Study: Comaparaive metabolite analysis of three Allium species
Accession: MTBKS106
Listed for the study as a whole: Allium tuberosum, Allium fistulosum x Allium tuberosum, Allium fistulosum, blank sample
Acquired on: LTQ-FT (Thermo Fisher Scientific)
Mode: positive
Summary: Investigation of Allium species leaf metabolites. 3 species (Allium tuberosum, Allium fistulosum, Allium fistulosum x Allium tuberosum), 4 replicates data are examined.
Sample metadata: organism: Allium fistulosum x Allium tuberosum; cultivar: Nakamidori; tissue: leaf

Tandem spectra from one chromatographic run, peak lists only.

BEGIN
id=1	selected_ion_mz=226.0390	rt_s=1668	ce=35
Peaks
[180.199,42]
[208.088,146]
[209.188,148]
[210.062,999]
[212.016,64]
END

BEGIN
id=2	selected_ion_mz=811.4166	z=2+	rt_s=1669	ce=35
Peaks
[666.078,115]
[679.873,284]
[680.572,285]
[722.654,108]
[723.580,41]
[727.618,42]
[736.575,999]
[737.536,200]
[787.892,98]
[788.597,110]
[793.102,66]
[794.176,51]
[801.734,75]
[1065.480,91]
[1164.525,157]
[1165.568,108]
[1221.596,68]
[1222.516,50]
END

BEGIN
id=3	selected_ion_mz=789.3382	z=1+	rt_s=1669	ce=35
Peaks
[634.226,74]
[635.210,249]
[636.243,370]
[666.495,132]
[667.265,825]
[668.229,798]
[695.242,61]
[713.263,32]
[721.340,37]
[729.225,34]
[739.170,64]
[753.030,88]
[757.303,999]
[771.166,45]
END

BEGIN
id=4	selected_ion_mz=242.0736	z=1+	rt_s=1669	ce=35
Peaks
[79.061,172]
[111.968,134]
[159.161,148]
[166.130,160]
[168.130,210]
[170.035,142]
[196.221,279]
[200.093,119]
[201.087,471]
[203.971,643]
[205.911,292]
[214.115,382]
[214.959,183]
[223.175,574]
[224.127,999]
[224.948,245]
[232.825,291]
[235.256,258]
END

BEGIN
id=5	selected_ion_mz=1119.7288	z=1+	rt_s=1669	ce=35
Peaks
[441.227,140]
[467.968,165]
[625.645,445]
[627.816,519]
[758.219,227]
[792.154,136]
[832.097,207]
[837.900,999]
[850.681,220]
[924.886,621]
[937.899,603]
[996.365,193]
[1006.599,330]
[1022.232,438]
[1034.619,166]
[1055.236,377]
[1073.320,296]
[1075.837,158]
END

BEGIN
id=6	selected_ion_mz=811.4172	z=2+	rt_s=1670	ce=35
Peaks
[666.122,198]
[680.081,869]
[680.998,170]
[722.658,196]
[736.318,999]
[736.985,971]
[788.102,251]
[789.059,71]
[793.290,135]
[801.731,100]
[994.477,64]
[1065.564,113]
[1066.536,79]
[1164.539,242]
[1165.492,150]
[1166.603,68]
[1221.635,100]
[1222.587,55]
END

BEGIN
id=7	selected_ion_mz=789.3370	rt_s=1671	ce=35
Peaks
[634.214,57]
[635.246,190]
[636.353,215]
[666.304,124]
[667.249,523]
[668.251,540]
[695.249,35]
[739.356,64]
[753.221,49]
[757.245,999]
END

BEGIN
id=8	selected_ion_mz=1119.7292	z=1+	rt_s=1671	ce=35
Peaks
[620.278,218]
[641.967,223]
[813.184,136]
[822.465,189]
[877.553,608]
[939.247,271]
[957.904,156]
[974.560,589]
[990.931,180]
[995.711,234]
[999.796,155]
[1013.777,281]
[1053.549,258]
[1073.198,431]
[1083.372,213]
[1087.444,502]
[1097.067,999]
[1100.602,141]
END

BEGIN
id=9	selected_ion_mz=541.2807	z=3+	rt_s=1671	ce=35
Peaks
[491.390,126]
[497.629,33]
[509.753,104]
[525.680,54]
[680.028,55]
[736.542,999]
[737.432,92]
END

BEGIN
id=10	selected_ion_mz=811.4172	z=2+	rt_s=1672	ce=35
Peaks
[666.082,128]
[680.093,497]
[680.985,119]
[722.388,69]
[723.093,78]
[727.784,40]
[736.588,999]
[737.489,181]
[788.083,162]
[789.026,39]
[792.864,40]
[793.581,67]
[801.745,75]
[1065.528,74]
[1066.534,43]
[1164.514,147]
[1165.507,95]
[1221.549,70]
END

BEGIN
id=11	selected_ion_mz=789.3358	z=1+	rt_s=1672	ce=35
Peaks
[634.195,63]
[635.357,93]
[636.362,111]
[666.313,132]
[667.240,244]
[668.315,304]
[739.328,65]
[753.180,35]
[757.248,999]
END

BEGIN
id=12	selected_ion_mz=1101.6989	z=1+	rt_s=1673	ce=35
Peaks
[485.252,217]
[486.223,125]
[514.213,47]
[607.332,85]
[608.346,62]
[632.579,43]
[647.278,236]
[648.355,175]
[665.237,999]
[666.337,543]
[892.271,138]
[893.279,74]
[970.513,68]
[971.576,47]
[1043.308,64]
[1044.393,172]
[1083.514,122]
[1084.625,328]
END
